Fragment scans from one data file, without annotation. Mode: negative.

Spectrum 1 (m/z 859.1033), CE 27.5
**DOMINANT [over 30%]** 300.028; 315.051; 395.008
**INTERMEDIATE [5 to 30%]** 110.001; 139.004; 165.991
**MINOR [up to 5%]** 79.957; 111.009; 135.045; 137.996; 153.019; 313.072; 316.055; 396.010

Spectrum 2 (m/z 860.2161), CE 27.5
**DOMINANT [over 30%]** 269.046; 398.136
**INTERMEDIATE [5 to 30%]** 65.003; 110.001; 136.988; 137.996; 164.983; 165.991; 241.051; 270.053; 271.061; 285.041
**MINOR [up to 5%]** 338.103; 399.139

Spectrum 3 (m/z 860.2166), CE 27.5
**DOMINANT [over 30%]** 269.046; 270.053; 398.136
**INTERMEDIATE [5 to 30%]** 65.003; 110.001; 136.988; 137.996; 164.983; 165.991; 241.051; 271.061; 285.041; 338.103
**MINOR [up to 5%]** 243.066

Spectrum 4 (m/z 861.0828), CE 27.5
**DOMINANT [over 30%]** 301.036; 380.992
**INTERMEDIATE [5 to 30%]** 111.009; 139.004
**MINOR [up to 5%]** 135.045; 166.999; 270.078; 302.039; 381.997

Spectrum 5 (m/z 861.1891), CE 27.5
**DOMINANT [over 30%]** 285.041
**INTERMEDIATE [5 to 30%]** 113.025; 175.025; 461.073
**MINOR [up to 5%]** 71.014; 85.030; 117.035; 239.035; 286.044; 355.119

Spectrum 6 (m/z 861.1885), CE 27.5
**DOMINANT [over 30%]** 285.041; 461.071
**INTERMEDIATE [5 to 30%]** 355.118
**MINOR [up to 5%]** 71.014; 85.030; 96.960; 113.024; 117.035; 119.050; 175.025; 241.051; 283.025; 286.044; 462.076

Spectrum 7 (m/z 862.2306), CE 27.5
**DOMINANT [over 30%]** 269.046; 270.053; 398.136
**INTERMEDIATE [5 to 30%]** 65.003; 110.001; 136.988; 137.996; 164.983; 165.991; 241.051; 271.060; 338.104; 399.139; 400.142

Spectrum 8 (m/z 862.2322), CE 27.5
**DOMINANT [over 30%]** 269.046; 270.053; 398.136
**INTERMEDIATE [5 to 30%]** 65.003; 110.001; 136.988; 137.996; 164.983; 165.991; 241.051; 271.061; 287.056; 399.139; 463.088

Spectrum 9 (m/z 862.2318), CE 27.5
**DOMINANT [over 30%]** 269.046; 270.053; 398.136
**INTERMEDIATE [5 to 30%]** 65.003; 110.001; 136.988; 137.996; 164.983; 165.991; 241.051; 271.061; 287.057; 399.139; 463.088

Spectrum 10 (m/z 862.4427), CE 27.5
**DOMINANT [over 30%]** 96.960; 265.148
**MINOR [up to 5%]** 266.151

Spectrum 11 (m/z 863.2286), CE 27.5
**DOMINANT [over 30%]** 96.960; 863.229
**INTERMEDIATE [5 to 30%]** 79.957; 80.965; 113.025; 134.038; 160.017; 175.040; 193.051; 210.992
**MINOR [up to 5%]** 71.014; 85.030; 110.976; 150.971

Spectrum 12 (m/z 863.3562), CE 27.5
**DOMINANT [over 30%]** 163.040; 178.064; 193.087
**INTERMEDIATE [5 to 30%]** 135.045; 421.209
**MINOR [up to 5%]** 71.014; 164.043; 179.067; 194.090

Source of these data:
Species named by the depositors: Scutellaria barbata
Mass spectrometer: Q Exactive
Data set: Reference metabolome of Scutellaria barbata, several tissues, redundant spectra removed
